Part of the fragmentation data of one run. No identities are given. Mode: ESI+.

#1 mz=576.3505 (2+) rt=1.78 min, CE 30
# MZ	relative abundance
81.070	20
84.081	20
123.117	89
166.159	10
184.133	23
202.107	70
216.123	100
217.126	11
284.185	25
284.683	62
285.183	27
291.193	14
324.216	18
371.217	51
372.221	12
391.743	30
392.244	12
485.285	31

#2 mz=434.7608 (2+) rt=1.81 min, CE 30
# MZ	relative abundance
69.034	5
86.097	6
105.070	100
106.073	49
121.065	33
122.068	15
123.117	15
125.000	7
129.055	8
143.094	9
147.065	7
184.073	6
184.133	6
202.107	12
216.123	14
250.154	6
327.701	4
371.217	8

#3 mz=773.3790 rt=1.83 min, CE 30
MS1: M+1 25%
# MZ	relative abundance
83.050	4
105.070	4
122.054	3
175.015	7
231.078	4
275.068	7
331.130	100
332.133	16
387.192	15

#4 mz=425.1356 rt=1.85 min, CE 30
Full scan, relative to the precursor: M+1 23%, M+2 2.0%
# MZ	relative abundance
66.001	5
106.990	34
123.081	9
137.096	7
308.848	6
309.046	7
425.133	100

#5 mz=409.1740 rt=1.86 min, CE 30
# MZ	relative abundance
84.081	41
105.070	32
106.073	31
289.104	100

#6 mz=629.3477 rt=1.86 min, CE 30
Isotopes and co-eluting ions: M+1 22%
# MZ	relative abundance
123.117	6
163.072	100
164.076	4
177.088	42
207.099	84
208.102	6
209.114	10
216.123	4
239.125	66
240.128	6
283.151	17

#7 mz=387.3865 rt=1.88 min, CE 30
# MZ	relative abundance
105.070	100
106.073	10
331.130	5

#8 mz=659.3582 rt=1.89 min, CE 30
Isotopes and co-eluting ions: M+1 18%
# MZ	relative abundance
163.072	22
177.088	47
207.099	100
208.102	7
216.123	6
239.125	19
253.140	7
283.151	23

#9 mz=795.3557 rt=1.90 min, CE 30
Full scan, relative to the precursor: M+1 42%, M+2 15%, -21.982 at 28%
# MZ	relative abundance
409.164	100
410.166	25

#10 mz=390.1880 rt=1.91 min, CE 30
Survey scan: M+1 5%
# MZ	relative abundance
105.070	100
106.073	56
107.077	5
332.133	6

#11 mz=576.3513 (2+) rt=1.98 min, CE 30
# MZ	relative abundance
81.070	15
84.081	23
123.117	100
124.120	16
166.159	12
184.133	22
202.107	68
216.123	91
250.154	13
284.185	33
284.683	88
285.184	29
291.193	13
324.216	15
371.217	41
391.743	23
392.245	19
485.285	29

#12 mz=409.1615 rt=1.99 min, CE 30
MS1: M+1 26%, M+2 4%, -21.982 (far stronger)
# MZ	relative abundance
119.049	1
289.104	3
409.159	100

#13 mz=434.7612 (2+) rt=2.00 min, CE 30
# MZ	relative abundance
69.034	6
105.070	100
106.073	50
119.049	3
121.065	30
122.068	16
123.117	5
129.055	6
143.094	7
147.065	7
202.107	4
216.123	5
250.154	7
331.130	6
332.133	13
388.199	5

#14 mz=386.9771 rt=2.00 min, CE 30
# MZ	relative abundance
105.070	100
106.073	8
175.015	3
331.130	7

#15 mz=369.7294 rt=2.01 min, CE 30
# MZ	relative abundance
69.034	4
105.070	100
106.073	8
119.049	6

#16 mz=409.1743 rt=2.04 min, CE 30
# MZ	relative abundance
289.104	100

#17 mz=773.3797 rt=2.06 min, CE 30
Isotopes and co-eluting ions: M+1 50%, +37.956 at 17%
# MZ	relative abundance
175.015	7
231.077	6
275.068	7
331.130	100
332.134	14
387.193	16

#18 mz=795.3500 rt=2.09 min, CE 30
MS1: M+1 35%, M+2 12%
# MZ	relative abundance
409.163	100
410.162	26

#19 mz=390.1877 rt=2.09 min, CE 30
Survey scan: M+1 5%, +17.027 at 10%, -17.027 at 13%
# MZ	relative abundance
105.070	100
106.073	57
107.077	5
332.133	4

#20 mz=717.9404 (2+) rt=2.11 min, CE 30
# MZ	relative abundance
123.117	72
124.120	9
166.159	10
202.107	63
216.123	100
284.683	26
285.181	30
324.216	13
367.258	8
371.217	45
392.746	9
485.285	33
533.333	11
699.400	10
768.463	10
953.314	9
1244.170	9
1398.608	9

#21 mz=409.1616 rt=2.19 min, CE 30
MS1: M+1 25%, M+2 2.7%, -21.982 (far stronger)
# MZ	relative abundance
289.104	2
409.160	100

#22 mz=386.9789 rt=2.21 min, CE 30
# MZ	relative abundance
105.070	100
106.073	8
331.130	3

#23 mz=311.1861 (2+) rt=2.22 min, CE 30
# MZ	relative abundance
81.070	5
105.070	6
109.101	6
111.044	6
113.060	4
119.049	100
120.053	9
120.058	22
121.101	4
122.054	8
123.080	7
123.117	18
131.085	12
157.101	9
163.075	8
195.138	17
220.133	14
420.237	8

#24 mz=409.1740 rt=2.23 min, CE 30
# MZ	relative abundance
289.104	100

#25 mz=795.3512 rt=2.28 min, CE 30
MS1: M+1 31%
# MZ	relative abundance
409.163	100
410.166	25

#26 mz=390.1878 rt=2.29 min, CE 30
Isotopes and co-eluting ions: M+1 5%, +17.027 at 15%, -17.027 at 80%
# MZ	relative abundance
105.070	100
106.073	58
107.077	4
332.133	7

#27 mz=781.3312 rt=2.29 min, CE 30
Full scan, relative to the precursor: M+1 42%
# MZ	relative abundance
266.774	3
395.146	100
396.149	25
409.165	45
409.173	52
410.177	15
560.243	3
685.839	3
736.622	3

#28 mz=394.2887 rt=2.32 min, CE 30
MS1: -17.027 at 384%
# MZ	relative abundance
376.259	100
377.262	29
378.265	5

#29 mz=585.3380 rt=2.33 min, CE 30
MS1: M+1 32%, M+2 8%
# MZ	relative abundance
81.070	5
84.045	3
123.117	30
159.065	8
176.091	4
202.107	6
216.123	100
217.126	11
242.138	4
324.216	5
371.217	12
585.338	3

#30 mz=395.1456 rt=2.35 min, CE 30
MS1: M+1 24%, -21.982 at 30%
# MZ	relative abundance
119.049	3
376.259	100
377.262	47
378.265	7
395.145	5

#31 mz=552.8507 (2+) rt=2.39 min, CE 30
# MZ	relative abundance
81.070	25
84.081	11
105.070	10
119.049	39
123.117	100
124.120	13
143.094	12
184.133	8
202.107	84
216.123	91
250.153	12
284.185	28
284.682	60
285.182	20
324.216	33
391.743	38
413.268	9
485.283	22

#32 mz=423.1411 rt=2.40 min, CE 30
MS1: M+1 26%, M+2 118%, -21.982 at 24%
# MZ	relative abundance
376.259	100
377.262	45
378.265	8
394.269	6
423.140	31

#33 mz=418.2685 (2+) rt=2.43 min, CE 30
# MZ	relative abundance
105.070	100
106.074	9
115.075	6
119.049	54
119.086	6
120.053	6
121.065	27
123.117	20
202.107	9
216.123	24
298.201	12
311.209	24
311.710	11
317.114	9
331.130	23
338.232	32
387.192	12
538.338	9

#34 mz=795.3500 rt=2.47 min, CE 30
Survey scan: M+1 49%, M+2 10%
# MZ	relative abundance
409.163	100
410.166	26

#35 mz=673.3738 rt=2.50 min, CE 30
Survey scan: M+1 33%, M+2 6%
# MZ	relative abundance
177.088	52
207.099	100
208.103	7
253.140	4
283.151	21

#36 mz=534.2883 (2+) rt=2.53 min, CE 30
# MZ	relative abundance
105.070	100
106.073	13
119.049	42
123.117	43
143.094	55
143.596	17
156.102	10
159.065	14
184.133	16
202.107	33
216.123	55
250.154	51
250.656	24
283.117	11
299.061	13
324.216	10
395.101	12
570.269	17

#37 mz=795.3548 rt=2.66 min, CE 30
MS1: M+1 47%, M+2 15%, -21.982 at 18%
# MZ	relative abundance
409.173	100
410.177	19

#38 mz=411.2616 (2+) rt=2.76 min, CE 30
# MZ	relative abundance
81.070	26
84.081	58
95.086	9
105.070	19
115.076	12
119.049	100
121.065	5
123.117	56
143.094	35
145.049	12
147.113	8
159.065	9
184.133	10
202.107	31
216.123	39
250.154	17
324.215	18
409.174	77

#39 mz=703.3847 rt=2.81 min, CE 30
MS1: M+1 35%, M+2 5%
# MZ	relative abundance
177.088	39
207.099	100
208.103	8
253.141	5
283.151	31

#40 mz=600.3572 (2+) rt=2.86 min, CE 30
# MZ	relative abundance
84.081	24
100.076	40
123.117	85
124.112	16
136.052	62
138.049	24
166.159	14
202.107	71
216.123	100
284.185	26
284.683	67
285.184	44
291.193	23
367.258	14
383.254	14
391.742	40
419.230	30
485.286	32

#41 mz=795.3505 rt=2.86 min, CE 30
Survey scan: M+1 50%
# MZ	relative abundance
409.174	100
410.165	15
410.177	17

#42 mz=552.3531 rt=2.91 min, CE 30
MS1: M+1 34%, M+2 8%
# MZ	relative abundance
81.070	4
119.049	6
123.117	30
298.200	10
338.232	100
339.236	22
364.248	4
552.354	8

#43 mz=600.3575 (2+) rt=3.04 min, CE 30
# MZ	relative abundance
84.081	16
100.076	21
123.117	75
136.052	30
138.049	15
159.065	11
166.159	11
184.133	15
202.107	56
216.123	100
284.185	20
284.683	65
285.182	17
291.193	10
391.743	38
392.244	11
419.230	24
485.285	30

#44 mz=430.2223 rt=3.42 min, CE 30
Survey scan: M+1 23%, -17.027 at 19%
# MZ	relative abundance
105.070	100
106.073	6
111.044	3
119.049	9
121.065	5
129.055	3
331.130	9

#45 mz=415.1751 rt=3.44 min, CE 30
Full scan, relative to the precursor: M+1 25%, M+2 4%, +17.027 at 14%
# MZ	relative abundance
105.070	100
106.073	9
119.086	13

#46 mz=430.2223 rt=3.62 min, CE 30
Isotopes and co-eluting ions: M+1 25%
# MZ	relative abundance
105.070	100
106.073	10
119.049	6
331.130	6

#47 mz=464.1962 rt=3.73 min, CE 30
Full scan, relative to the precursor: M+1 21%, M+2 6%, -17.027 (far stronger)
# MZ	relative abundance
57.071	5
83.050	7
117.010	5
259.013	4
292.299	27
293.303	6
310.310	12
331.130	22
335.043	8
351.038	6
377.091	10
387.192	5
391.106	100
392.109	21
407.101	6
433.153	13
447.169	40
448.172	9

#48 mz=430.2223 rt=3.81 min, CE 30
# MZ	relative abundance
105.070	100
106.073	10
119.049	9
175.015	4
275.068	3
331.130	68
387.192	17

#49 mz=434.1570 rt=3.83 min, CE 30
# MZ	relative abundance
57.071	4
83.050	6
101.060	3
117.010	6
119.049	4
175.015	9
231.078	5
275.067	7
321.028	11
331.130	100
332.133	32
333.135	5
377.090	8
387.192	21
388.196	9

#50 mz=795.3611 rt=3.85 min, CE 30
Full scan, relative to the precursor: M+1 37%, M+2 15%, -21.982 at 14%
# MZ	relative abundance
409.175	100
410.178	19

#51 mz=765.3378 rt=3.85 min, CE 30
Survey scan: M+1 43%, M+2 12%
# MZ	relative abundance
379.151	100
380.153	19
409.174	86
410.177	13

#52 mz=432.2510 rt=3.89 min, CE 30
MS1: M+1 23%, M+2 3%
# MZ	relative abundance
83.050	4
117.010	5
175.015	8
231.078	4
275.067	5
321.028	9
331.130	100
332.133	20
377.090	7
387.192	21
388.195	6

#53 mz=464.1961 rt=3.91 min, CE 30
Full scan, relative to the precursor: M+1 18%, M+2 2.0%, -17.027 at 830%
# MZ	relative abundance
83.050	5
105.070	5
117.010	3
119.049	4
147.117	3
259.013	6
292.299	24
293.302	5
310.310	10
331.130	18
335.044	9
377.090	6
387.192	5
391.106	100
392.109	20
433.153	7
447.169	36
448.172	8

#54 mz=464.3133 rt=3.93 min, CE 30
# MZ	relative abundance
57.071	4
83.050	5
105.070	4
119.049	3
259.012	5
292.299	22
293.303	5
310.310	9
331.130	17
335.044	8
377.090	6
391.106	100
392.109	20
433.153	9
447.169	36
448.172	10

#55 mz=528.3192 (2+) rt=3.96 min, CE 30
# MZ	relative abundance
80.027	6
81.070	10
84.081	13
105.070	9
120.057	100
121.061	6
122.055	31
123.117	44
166.159	6
202.107	34
284.185	24
324.216	7
325.722	6
371.217	26
453.295	5
485.285	22
486.287	7
854.497	6

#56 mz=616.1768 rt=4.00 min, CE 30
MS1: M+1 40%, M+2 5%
# MZ	relative abundance
50.998	3
97.052	3
107.032	3
129.930	3
147.952	3
182.232	3
188.980	3
193.019	3
247.857	3
269.026	3
296.963	4
308.883	4
310.134	3
345.156	4
557.162	49
558.166	19
616.176	100

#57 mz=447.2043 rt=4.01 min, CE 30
# MZ	relative abundance
57.071	7
83.050	11
165.031	3
259.013	8
335.044	23
336.047	3
353.187	6
391.106	100
392.110	20
447.205	4

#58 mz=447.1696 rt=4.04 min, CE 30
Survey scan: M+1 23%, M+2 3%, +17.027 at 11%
# MZ	relative abundance
57.071	7
83.050	10
165.031	3
259.013	8
335.044	24
336.047	4
353.187	6
391.106	100
392.109	20
447.168	7

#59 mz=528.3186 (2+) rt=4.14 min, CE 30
# MZ	relative abundance
81.070	12
84.081	22
105.070	11
120.058	100
122.055	26
123.117	49
166.159	9
202.107	33
284.185	16
324.216	6
325.721	7
344.709	6
371.217	26
372.220	8
485.285	23
567.363	6
854.498	11
855.502	6

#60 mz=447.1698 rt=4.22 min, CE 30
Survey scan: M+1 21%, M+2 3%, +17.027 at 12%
# MZ	relative abundance
57.071	6
83.050	11
165.031	4
259.013	8
335.044	24
336.047	3
353.187	7
391.106	100
391.141	3
392.110	21
447.169	6

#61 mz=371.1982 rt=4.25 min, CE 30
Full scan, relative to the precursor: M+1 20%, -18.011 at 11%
# MZ	relative abundance
85.029	5
85.065	5
105.070	100
106.073	9
119.049	33
121.065	3
175.015	14
231.077	8
259.072	5
315.135	30
316.138	6
371.198	12

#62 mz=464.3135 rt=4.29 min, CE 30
# MZ	relative abundance
57.071	6
83.050	7
105.070	4
123.117	4
259.012	5
292.299	23
293.303	7
310.310	11
331.130	5
335.045	8
351.039	8
391.106	100
392.109	21
399.192	5
407.101	11
447.169	38
448.172	10

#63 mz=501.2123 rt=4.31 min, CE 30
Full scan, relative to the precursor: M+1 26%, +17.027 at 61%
# MZ	relative abundance
105.070	100
106.073	11
115.039	4
119.049	10
447.133	8

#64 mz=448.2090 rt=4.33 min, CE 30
# MZ	relative abundance
57.071	7
83.050	11
165.031	7
259.013	10
297.124	4
335.044	25
336.047	3
353.187	12
354.191	3
391.106	100
391.142	4
392.110	22
393.112	4

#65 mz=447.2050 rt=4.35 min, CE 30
# MZ	relative abundance
57.071	7
83.050	11
165.031	5
259.013	8
335.043	24
336.047	3
353.187	10
391.106	100
391.141	4
392.109	20
447.205	8

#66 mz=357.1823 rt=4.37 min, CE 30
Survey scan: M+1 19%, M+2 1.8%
# MZ	relative abundance
57.071	13
71.050	5
83.050	5
119.049	80
120.053	9
175.015	23
195.138	10
227.046	4
231.078	8
245.057	42
246.061	6
269.129	14
270.133	4
271.145	8
299.140	5
301.119	100
302.123	12
355.202	4

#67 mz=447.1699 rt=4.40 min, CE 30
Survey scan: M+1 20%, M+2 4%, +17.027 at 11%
# MZ	relative abundance
57.071	7
83.050	11
161.036	3
165.031	8
259.013	8
297.125	4
335.044	23
336.047	4
353.187	14
391.106	100
391.142	5
392.109	20
447.169	7

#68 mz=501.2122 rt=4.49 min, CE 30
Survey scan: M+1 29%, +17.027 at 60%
# MZ	relative abundance
105.070	100
106.073	9
119.049	8
447.133	6

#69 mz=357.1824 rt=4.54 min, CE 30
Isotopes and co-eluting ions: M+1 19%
# MZ	relative abundance
57.071	12
71.050	4
119.049	39
120.053	5
175.015	34
195.138	5
227.046	9
231.078	12
245.057	39
246.060	7
269.129	11
270.133	3
271.146	5
301.119	100
302.123	16

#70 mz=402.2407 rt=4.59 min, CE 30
# MZ	relative abundance
111.044	4
119.049	100
120.053	11
175.015	4
301.119	15

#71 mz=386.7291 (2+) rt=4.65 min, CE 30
# MZ	relative abundance
80.027	13
81.070	7
105.070	100
106.073	9
119.049	11
120.058	59
121.065	13
122.055	18
123.117	43
129.054	6
202.107	34
202.121	41
202.623	11
203.120	14
324.216	7
331.130	6
371.217	16
571.322	10

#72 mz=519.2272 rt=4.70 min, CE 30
# MZ	relative abundance
81.034	3
83.050	4
105.070	3
111.044	5
119.049	100
120.053	7
369.182	6
395.101	5
463.164	5
519.227	5

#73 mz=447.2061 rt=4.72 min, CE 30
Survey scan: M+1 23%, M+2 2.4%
# MZ	relative abundance
57.071	10
83.050	4
95.026	8
105.070	4
119.049	6
147.117	4
165.031	52
183.042	3
241.062	15
297.124	27
298.128	5
335.044	4
353.187	100
354.190	23
391.106	9
391.143	43
392.146	9
447.205	81

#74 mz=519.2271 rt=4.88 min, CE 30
# MZ	relative abundance
83.050	5
105.070	3
111.044	4
119.049	100
120.053	9
181.026	3
233.093	4
313.119	4
369.182	8
395.101	7
463.164	7
519.227	7

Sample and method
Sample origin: Cricetulus griseus
MS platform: Thermo Q Exactive Orbitrap
Sample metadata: material: Golgi membrane from CHO cells; extract: acidified chloroform/methanol (1:2); Golgi membrane sample; chromatography: Reversed phase; ACQUITY BEH C8 column (2.1 × 100 mm, 1.7 µm)
Study: Analysis of short chain phosphatidylcholine (PC) on the Golgi membrane
Repository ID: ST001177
